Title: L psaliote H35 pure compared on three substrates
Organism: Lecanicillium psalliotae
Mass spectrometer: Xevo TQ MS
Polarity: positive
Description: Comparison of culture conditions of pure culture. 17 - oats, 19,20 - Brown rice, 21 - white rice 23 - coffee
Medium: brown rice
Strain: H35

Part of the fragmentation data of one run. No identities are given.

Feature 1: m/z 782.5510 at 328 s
- over 10%: 184.0739 395.3989 750.5054 751.5085 752.5112
- up to 10%: 288.1234 324.3273 396.4017 397.4096 409.3077 536.2523 740.4843 753.5159 764.5208 766.4583 766.5064

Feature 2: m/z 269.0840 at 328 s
- over 10%: 222.0748 236.0932 251.1187 252.1230
- up to 10%: 187.0060 189.0020 203.1269 211.0865 212.0890 212.1043 221.0691 223.0764 227.0793 227.1071 237.1002 251.1747 253.1575

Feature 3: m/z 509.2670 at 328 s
- over 10%: 159.1119 227.0466 279.1130 322.1509 323.1610 342.1746 381.2385 401.2314 422.2701 435.2078 467.1959 467.2796 467.3043 467.3290 468.2191 469.1877 470.2384 471.2209 491.2791 491.3041 492.4038 494.3792 503.2309

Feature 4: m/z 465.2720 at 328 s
- over 10%: 149.1332 159.1153 185.1325 195.1135 349.2358 366.3404 384.1282 385.1927 407.2800 426.2068 427.0011 427.1737 428.0048 434.3492 440.2982 446.3257 446.4083 447.2854 447.3152 448.3119 449.2620 449.3026

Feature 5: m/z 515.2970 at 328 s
- over 10%: 378.1826 424.7435 425.3148 473.1661 474.1966 474.2250 475.1942 475.2547 475.2849 476.2753 477.2636

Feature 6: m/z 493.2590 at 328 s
- over 10%: 184.0749 371.2195 475.2685 476.2695
- up to 10%: 95.0851 184.0605 325.2143 353.2046 368.2162 368.7130 369.2093 372.2313 378.1687 390.2462 410.1231 410.1452 412.1301 432.2305 451.2236 451.2733 451.2904 455.1789 463.2705 475.3031 477.3022 478.3001 478.3319

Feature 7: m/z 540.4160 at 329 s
- over 10%: 283.2638 340.3244 341.3255
- up to 10%: 81.0701 102.0918 123.1176 284.2672 300.2904 340.8287 342.3281 366.3379 367.3396 422.3998

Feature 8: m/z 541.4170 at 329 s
- over 10%: 283.2638 340.3230 341.3250
- up to 10%: 81.0702 102.0918 123.1176 284.2672 300.2902 340.8261 342.3272 366.3367 367.3394 422.3983

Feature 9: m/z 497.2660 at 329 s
- over 10%: 353.2087 371.2201 372.2226
- up to 10%: 236.1492 325.2140 480.3689

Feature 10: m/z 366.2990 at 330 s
- over 10%: 128.1079 235.1569 283.2521 283.2673 284.2644 324.0653 325.0624 325.2137 326.0886 326.1431 326.2218 326.7097 326.9722 327.0789 327.2099 328.1316 328.1551 329.1551 329.1803 351.2380

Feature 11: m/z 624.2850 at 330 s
- over 10%: 623.2873 624.2912
- up to 10%: 623.3636 623.4047 623.4407 623.4818 624.3716 624.4116 624.4487 624.4919

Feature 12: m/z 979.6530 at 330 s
- over 10%: 324.3284 395.4013 931.5548 945.5604 946.5632 947.5701 948.5818 949.5524 950.5524 961.5615 962.5806 963.5696 964.5716
- up to 10%: 167.0853 238.0783 279.0033 377.3222 396.3900 396.4080 486.0922 503.2309 605.2039 652.2795 670.4423 691.2547 768.5314 819.4292 848.5092 864.3010 865.5404 868.4953 879.5334 880.5309 881.5237 918.5021 961.5192

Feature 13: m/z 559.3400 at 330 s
- over 10%: 330.1723 471.3189 513.3442 514.3500 531.3600 532.3596 541.3287 541.3516 542.3496
- up to 10%: 133.1017 140.0693 180.1378 226.1427 264.0466 278.9946 279.0068 285.1357 347.2137 423.0764 479.2282 517.2308 518.2227 537.2558 540.3298 541.2953 542.2490 543.2545 543.3516

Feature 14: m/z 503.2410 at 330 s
- over 10%: 338.1702 377.1949 423.1609 445.2794 460.3200 461.2667 461.2937 461.3226 463.2837 464.2130 464.2915 465.2976 503.2337
- up to 10%: 172.9868 275.1725 341.1784 360.2941 378.1996 419.1896 461.1858 462.2092 462.2997 468.2446 471.2666 484.2276 484.3325

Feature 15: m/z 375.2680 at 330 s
- over 10%: 147.1218 157.1028 159.1175 171.1194 183.1182 197.1331 209.1318 211.1499 213.1610 223.1478 232.1887 237.1662 249.1633 250.1710 251.1785 252.1870 253.1974 260.1833 263.1791 265.1898 275.9966 279.2138 291.2086 293.2267 303.1664 305.2276 307.2387 333.1496 333.1886 334.1604 335.1682 336.1682 337.1806 358.2638

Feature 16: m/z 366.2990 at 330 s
- over 10%: 107.0835 185.0933 215.1434 265.1179 283.2537 321.0868 324.9894 325.0890 325.2167 326.1307 326.7107 327.0854 327.1384 328.1483 329.1492 337.1800 349.2934 351.1494

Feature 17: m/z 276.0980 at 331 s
- over 10%: 178.0326 192.0483 201.0465 210.0916 222.0790 237.1019

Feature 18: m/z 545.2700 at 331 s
- over 10%: 545.2737
- up to 10%: 184.0820 234.1246 257.1683 262.2522 321.2419 329.1988 353.1503 358.1513 359.1558 439.3115 469.3059 473.1978 485.2705 487.3173 488.2674 505.2657 505.2944 513.3306 514.2684 514.3334 526.2737 526.3006 527.2646 527.3094 528.2299 528.3251 529.3227 530.2908 531.2958

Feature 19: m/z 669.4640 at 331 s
- over 10%: 669.4638
- up to 10%: 173.0989 245.1216 326.2365 332.1472 335.1660 367.1303 370.2994 498.3825 553.3650 606.3813 609.1845 610.1681 612.1688 622.3171 625.3907 631.2188 634.3427 637.3188 639.3780 651.3813 652.3669 652.4263 653.3029 653.4343 654.3900

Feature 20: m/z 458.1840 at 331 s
- over 10%: 180.1389 193.0964 195.0576 198.1483 210.0910 237.1022 238.1061 255.1103 263.2368 265.0973 266.1009 275.1726 275.1846 279.1121 283.1675 307.2659 315.1947 384.1701 385.1736 412.3419 415.3243 416.2747 423.2796 429.3414 439.2834 439.3205 440.3253 441.3094 441.3456 442.3076 443.2931
- up to 10%: 316.1999 398.3210 414.2984 416.3145 440.3564

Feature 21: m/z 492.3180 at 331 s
- over 10%: 375.2970 421.3044 422.3051
- up to 10%: 308.2231 403.2945 423.3098

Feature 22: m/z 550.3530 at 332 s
- over 10%: 137.0602 166.0859 180.1042 207.1143 276.1581 342.1871 367.0768 392.3078 405.2608 408.2511 426.2068 437.2395 438.2317 447.2741 489.3238 507.2906 508.2826 508.3089 509.1992 509.2962 509.3275 510.2357 510.3005 510.3260 510.3606 511.2292 511.2605 511.3157 511.3498 512.2563 520.3019 521.3623 531.2933 533.3011 535.2964

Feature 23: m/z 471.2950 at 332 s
- over 10%: 236.1500 287.1751 366.3387 410.3588 412.3442 426.3566 427.3227 427.3457 427.3682 431.3141 432.3152 441.3104 442.3132 452.3534 453.3094 454.3096 454.3553 456.2947 456.3674
- up to 10%: 261.1913 297.1459 421.2732 428.3326 429.3058 430.3148 432.3374 438.2927 439.2896 455.3248 455.3553

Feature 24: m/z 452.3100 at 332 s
- over 10%: 388.3208 404.3164 412.3573 416.3163 434.3263 435.3315
- up to 10%: 112.0736 123.0444 158.0823 180.0652 198.0756 276.2719 294.2786 358.3095 370.3083 389.3235 398.3038 405.3192 406.3313 409.2695 413.3624 417.3156 421.2727 436.3303 436.3803

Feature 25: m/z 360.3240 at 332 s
- over 10%: 147.0758 157.1018 174.1194 192.0974 208.1282 221.1233 223.1560 235.1482 238.1713 244.1986 245.1962 268.3008 269.3078 273.0967 277.1212 279.1099 286.2231 288.1820 299.1275 316.1678 316.1938 320.1611

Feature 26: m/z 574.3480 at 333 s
- over 10%: 180.0885 250.1730 268.1858 270.1091 296.1282 298.1459 299.1506 334.1643 394.3268 441.3051 474.6859 475.1829 476.1897 476.2156 490.2208 517.2013 531.3582 556.2637 557.0383 557.3671 558.2897 558.3293 559.2801 570.0598 574.3453

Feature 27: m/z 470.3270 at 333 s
- over 10%: 236.1495 412.3429 426.3563 427.3349 431.3100 437.2880 452.3481 453.3015 454.3476 455.3121 456.3689
- up to 10%: 69.0722 161.1086 252.1357 287.1725 297.1453 315.1950 344.2038 346.2138 367.0530 430.3033 439.2939 441.2802 451.2765 452.2428 453.2775 454.3025

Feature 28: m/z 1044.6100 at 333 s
- over 10%: 151.1109 226.1389 244.1618 525.3199 538.0966 549.2502 551.2643 552.1019 645.3336 652.1651 653.1677 691.3644 692.3707 869.4527 914.4958 915.4768 1026.5135 1026.5487 1027.5011 1027.5492 1028.5184
- up to 10%: 257.1790 278.0037 361.2904 492.1724 590.0876 603.0828 636.2008 675.3568 787.1823 832.4491 854.4500 884.4697 886.4547 915.5082 916.4739

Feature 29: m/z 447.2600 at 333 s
- over 10%: 123.0789 195.1127 261.0757 263.1691 311.0408 319.2268 338.1371 347.2292 389.2750 402.3093 405.2256 407.2068 407.2249 407.2918 408.1992 419.1423 428.3704 429.3010 430.3151

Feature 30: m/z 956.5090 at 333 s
- over 10%: 140.0721 183.1171 249.1643 324.3237 373.2852 427.3025 445.3113 511.3212 562.1407 563.1404 892.4406 893.4479 920.4344 921.4521 923.5320 924.5471 937.5499 938.4437 938.5588 939.4542 939.5524
- up to 10%: 135.0446 197.1358 246.1113 247.1537 274.1108 375.3010 446.3157 512.3188 516.1241 766.4519 813.3148 814.3311 894.5749 921.4153 925.5496

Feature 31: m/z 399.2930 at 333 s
- over 10%: 105.0721 179.0811 215.0394 236.0358 249.1651 265.1897 269.1310 273.1133 279.1206 309.2483 317.1786 319.1604 319.2130 320.1600 336.1426 341.2737 352.3607 354.2158 359.2144 361.0854 361.1131 361.1993 368.3555 380.2956 381.2778

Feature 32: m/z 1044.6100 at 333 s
- over 10%: 180.1387 226.1429 251.1795 621.1359 645.3049 650.0856 652.1616 653.1742 1026.5513
- up to 10%: 69.0714 79.0553 105.0638 127.1078 154.0903 226.1552 244.1552 253.1917 412.3424 513.2841 538.1041 551.2379 552.2564 553.2630 596.2646 619.0924 651.1265 651.1567 652.2319 656.2979 696.5512 852.2702 924.5009 931.2274 1027.5382 1028.5457 1042.5140

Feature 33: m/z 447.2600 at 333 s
- over 10%: 69.0703 235.1490 263.1742 319.2266 375.2395 401.2227 403.2568 405.2059 406.2112 407.2909 408.0720 409.1189 409.1884 414.2719 422.2104 429.2730 429.3228 430.3127 431.2584 431.3063 431.3290 433.2683 433.3864

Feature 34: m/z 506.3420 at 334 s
- over 10%: 465.2990 467.3117 470.3430 471.3449 488.3532 489.3558
- up to 10%: 137.0597 148.0757 149.0834 150.0922 176.0706 353.2867 357.2793 364.2254 404.3017 460.3562 464.2762 464.3076 466.2002 466.2880 466.3092 466.3282 467.2258 468.3189 472.3550 487.3113 490.3568 491.2771 491.3637

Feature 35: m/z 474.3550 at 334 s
- over 10%: 236.1495 435.2886 456.3682 457.3102 457.3679
- up to 10%: 81.0706 109.1019 237.1523 248.0781 260.1432 369.2029 371.1525 397.2074 414.3913 436.2295 436.2887 443.2837 455.3158 455.3351 456.3079 457.1175 458.3138 459.3072 459.3491

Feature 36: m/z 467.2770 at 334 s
- over 10%: 273.1602 274.1667 301.1523 411.2972 423.3015 424.3015 425.3064 439.2990 440.2976 449.2883
- up to 10%: 123.1181 229.1312 281.1433 283.0674 352.2164 408.2748 412.3051 425.1811 425.2368 427.2193 428.2678 429.2952 433.2763 440.3349 441.3050 449.3275 451.2882 451.3173 452.3213 453.7528

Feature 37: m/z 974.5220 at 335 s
- over 10%: 69.0698 110.0651 140.0675 166.0482 166.0563 180.0680 182.0749 206.0975 235.1520 252.1844 267.1386 267.1612 274.0101 337.0731 367.0736 375.3047 376.3163 377.3167 378.3316 383.0820 396.0819 409.3235 413.0886 525.2958 550.1390 550.3693 560.3282 579.1287 580.1462 581.1420 643.3571 797.3398 830.4463 940.4598 958.5631 974.5331

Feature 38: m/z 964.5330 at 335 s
- over 10%: 140.0719 154.0759 163.0702 304.1468 367.0688 367.0878 375.2954 377.3193 378.3169 395.0623 395.0811 395.3289 395.4023 396.0781 404.2034 428.2008 435.2903 465.2962 492.2314 510.3167 543.2480 560.2576 566.2518 579.3324 635.2240 704.4092 733.3357 768.2940 846.3883 885.4279 919.2288 933.5662 945.5359 946.4656 947.4947 949.5567

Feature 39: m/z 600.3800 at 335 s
- over 10%: 247.1806 263.2365 281.1436 348.1767 349.1772 413.2848 441.3134 473.3127 474.3181 486.2143 508.3711 509.3772 526.3779 553.2409 554.3647 555.3765 559.2211 559.2491 560.2292 571.2833 575.4115 585.4020
- up to 10%: 275.1768 429.1418 573.3871

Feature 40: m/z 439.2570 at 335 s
- over 10%: 259.1846 281.1573 317.1748 322.3139 340.3159 357.1750 358.1811 364.3152 392.3146 392.3491 395.3076 404.3625 405.2774 410.3269 411.3298 413.3021 421.2722 422.2724 423.2925 424.2915 425.3187
- up to 10%: 105.0676 200.1053 225.1626 289.1878 324.2532 371.2255 377.2806 394.2878 395.2850 399.2653 401.1643 422.3085
